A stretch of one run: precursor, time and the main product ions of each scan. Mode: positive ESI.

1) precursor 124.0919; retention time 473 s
123.0818:0.02; 123.0898:0.03; 124.0355:0.10; 124.0864:1.00

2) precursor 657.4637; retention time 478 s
157.0903:0.14; 171.1003:0.13; 213.1093:0.10; 227.1259:0.40; 245.1361:0.14; 383.2069:1.00; 383.2432:0.12; 401.2161:0.80; 402.2165:0.35; 469.3424:0.28; 483.3665:0.35; 484.3761:0.14; 639.4479:0.33; 640.4462:0.32

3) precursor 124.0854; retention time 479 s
123.0890:0.04; 124.0109:0.02; 124.0349:0.14; 124.0869:1.00; 124.1285:0.02

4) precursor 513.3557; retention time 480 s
101.1016:0.73; 115.0958:0.70; 117.0909:0.94; 123.0397:0.63; 173.1547:0.96; 191.1812:1.00; 218.1204:0.62; 227.1439:0.84; 231.1900:0.90; 279.1851:0.63; 289.2352:0.80; 297.2216:0.65; 341.3259:0.72; 427.2999:0.83

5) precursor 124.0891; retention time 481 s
123.0843:0.06; 124.0415:0.13; 124.0865:1.00; 124.5262:0.02

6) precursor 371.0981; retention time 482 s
211.0705:0.20; 225.0201:0.20; 237.1050:0.26; 247.2060:0.19; 248.9914:0.20; 250.9631:0.42; 268.9744:0.29; 285.0129:0.79; 303.0222:0.25; 304.0227:0.26; 355.0670:1.00; 356.0775:0.42; 357.0692:0.32; 371.0979:0.60

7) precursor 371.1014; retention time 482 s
149.0427:0.24; 265.0267:0.29; 266.9972:0.21; 268.0030:0.41; 268.9834:0.26; 269.9933:0.26; 285.0026:0.43; 303.0191:0.69; 355.0668:1.00; 356.0731:0.46; 358.2123:0.25; 368.4239:0.47; 369.1945:0.23; 369.4179:0.33

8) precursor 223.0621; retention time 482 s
96.0839:0.28; 126.0626:0.18; 164.0832:0.17; 174.9936:0.14; 190.9910:0.14; 200.9707:0.23; 207.0343:0.14; 209.0057:0.44; 223.0623:1.00

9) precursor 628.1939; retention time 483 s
223.0624:0.44; 225.0394:0.25; 281.0486:0.16; 285.0086:0.19; 297.0821:0.11; 299.0605:0.52; 300.0646:0.13; 355.0691:0.60; 356.0720:0.23; 359.0263:0.13; 371.1012:1.00; 372.1033:0.38; 373.0980:0.28; 445.1170:0.15

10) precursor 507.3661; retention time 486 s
136.1273:0.08; 137.1333:0.08; 181.0773:0.10; 193.0855:0.08; 195.0934:0.07; 197.0754:0.07; 211.0938:0.08; 299.1391:0.09; 329.1361:0.08; 393.2542:0.08; 421.2167:0.10; 449.3160:0.08; 505.3697:0.11; 507.3642:1.00

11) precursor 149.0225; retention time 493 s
121.0317:0.12; 149.0226:1.00

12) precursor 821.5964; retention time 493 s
118.0940:0.06; 139.0725:0.03; 233.1513:0.03; 277.1644:0.03; 350.2601:0.03; 429.2416:0.08; 431.3103:0.03; 433.3262:0.03; 480.3318:0.03; 736.4452:0.03; 817.6552:0.05; 818.6646:0.07; 819.5571:0.03; 821.5999:1.00

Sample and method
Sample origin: Homo sapiens
Mass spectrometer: maXis
Preparation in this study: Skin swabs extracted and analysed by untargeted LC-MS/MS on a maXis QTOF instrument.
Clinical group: healthy
Material: skin swab
Study: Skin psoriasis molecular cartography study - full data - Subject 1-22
